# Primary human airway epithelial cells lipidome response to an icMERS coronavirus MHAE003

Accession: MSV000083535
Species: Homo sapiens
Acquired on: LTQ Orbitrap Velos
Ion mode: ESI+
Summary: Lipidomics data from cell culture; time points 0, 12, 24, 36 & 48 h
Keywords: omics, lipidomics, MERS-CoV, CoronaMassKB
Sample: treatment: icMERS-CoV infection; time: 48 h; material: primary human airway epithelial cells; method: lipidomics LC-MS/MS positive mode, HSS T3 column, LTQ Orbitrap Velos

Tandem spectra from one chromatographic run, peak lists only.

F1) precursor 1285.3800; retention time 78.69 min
idx,Mass,I (%)
1,480.530,14
2,518.562,15
3,587.108,15
4,617.030,13
5,680.777,15
6,695.768,14
7,696.996,14
8,708.935,34
9,723.224,37
10,723.956,33
11,724.867,11
12,794.246,11
13,977.622,11
14,981.441,11
15,1032.993,12
16,1062.356,11
17,1130.137,11
18,1183.606,14
19,1201.710,15
20,1205.233,16
21,1212.408,16
22,1220.913,16
23,1222.622,22
24,1225.617,20
25,1227.671,19
26,1229.612,33
27,1232.697,12
28,1235.002,24
29,1244.588,18
30,1248.063,12
31,1250.646,14
32,1260.665,11
33,1264.162,11
34,1267.695,100
35,1269.401,20
36,1271.763,21

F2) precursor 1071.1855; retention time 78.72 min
idx,Mass,I (%)
1,101.119,5
2,137.171,6
3,180.900,6
4,202.786,5
5,280.137,6
6,381.958,6
7,407.325,6
8,605.583,7
9,623.012,7
10,736.292,6
11,797.768,7
12,832.921,6
13,986.688,7
14,1071.177,100

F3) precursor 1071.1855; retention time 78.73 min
idx,Mass,I (%)
1,217.151,2
2,592.897,3
3,604.945,2
4,705.750,4
5,715.228,3
6,731.433,2
7,767.571,3
8,801.147,3
9,805.840,4
10,834.061,3
11,892.276,3
12,908.907,3
13,916.880,3
14,947.130,2
15,955.281,4
16,983.499,3
17,985.047,3
18,986.158,5
19,986.827,3
20,994.011,3
21,997.679,3
22,1011.626,11
23,1012.380,3
24,1015.449,4
25,1025.631,9
26,1026.383,4
27,1027.501,4
28,1028.883,3
29,1035.407,6
30,1036.414,11
31,1041.479,5
32,1042.692,4
33,1044.477,3
34,1053.365,71
35,1054.494,100
36,1055.467,5

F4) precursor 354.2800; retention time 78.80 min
idx,Mass,I (%)
1,175.141,100
2,296.311,4
3,335.679,6
4,337.404,62
5,338.239,2

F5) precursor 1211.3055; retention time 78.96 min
idx,Mass,I (%)
1,195.911,81
2,360.826,73
3,449.140,100
4,561.049,94
5,624.535,79
6,1155.584,100

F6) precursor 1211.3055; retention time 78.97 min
idx,Mass,I (%)
1,635.040,7
2,652.812,5
3,701.057,5
4,725.879,6
5,734.965,6
6,761.874,11
7,844.461,5
8,847.360,6
9,875.280,9
10,887.217,9
11,912.172,5
12,923.318,13
13,972.414,6
14,996.313,6
15,1006.943,6
16,1073.072,6
17,1083.232,9
18,1090.189,7
19,1093.565,6
20,1114.407,5
21,1124.382,6
22,1137.676,12
23,1146.668,6
24,1151.452,25
25,1153.860,13
26,1166.135,10
27,1167.530,6
28,1169.717,15
29,1175.807,12
30,1176.611,24
31,1193.463,100
32,1194.524,17

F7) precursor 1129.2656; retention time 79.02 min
idx,Mass,I (%)
1,283.014,7
2,407.306,6
3,516.615,15
4,535.714,9
5,554.713,9
6,637.832,6
7,649.133,17
8,795.224,6
9,808.929,6
10,825.315,5
11,871.343,12
12,876.283,6
13,894.637,9
14,913.037,6
15,926.637,11
16,938.253,13
17,963.144,9
18,967.149,10
19,997.236,9
20,1006.978,6
21,1009.182,8
22,1023.469,8
23,1025.468,7
24,1028.985,8
25,1030.236,10
26,1031.764,7
27,1044.381,7
28,1045.855,7
29,1071.242,13
30,1084.923,7
31,1099.274,9
32,1099.909,16
33,1101.806,7
34,1111.622,100
35,1112.766,26
36,1113.416,8

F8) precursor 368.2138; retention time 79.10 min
idx,Mass,I (%)
1,132.124,100
2,255.241,3
3,283.296,2
4,307.924,8
5,308.891,2
6,310.303,5
7,322.392,3
8,325.233,3
9,326.314,5
10,349.714,7
11,350.433,33
12,351.416,11

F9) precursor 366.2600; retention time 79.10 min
idx,Mass,I (%)
1,106.906,31
2,109.101,50
3,127.926,34
4,154.120,100
5,165.868,33
6,179.047,32
7,215.123,33
8,216.939,35
9,260.812,30
10,268.297,45
11,339.850,37
12,344.013,42
13,348.212,43

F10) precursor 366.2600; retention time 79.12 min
idx,Mass,I (%)
1,123.120,16
2,128.985,7
3,154.140,40
4,178.228,12
5,180.127,21
6,198.763,8
7,223.210,11
8,226.206,22
9,231.238,11
10,267.300,8
11,278.303,18
12,281.298,16
13,282.264,15
14,288.972,15
15,290.184,13
16,305.309,14
17,306.298,100
18,307.167,7
19,308.248,51
20,310.344,18
21,320.279,12
22,321.652,9
23,323.337,20
24,328.706,9
25,350.422,21
26,351.028,14
27,358.797,8

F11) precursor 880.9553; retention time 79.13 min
idx,Mass,I (%)
1,879.949,14
2,880.476,1
3,880.548,1
4,880.624,1
5,880.689,1
6,880.958,100
7,881.223,1
8,881.298,1
9,881.376,1
10,881.453,1

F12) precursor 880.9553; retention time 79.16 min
idx,Mass,I (%)
1,579.714,100
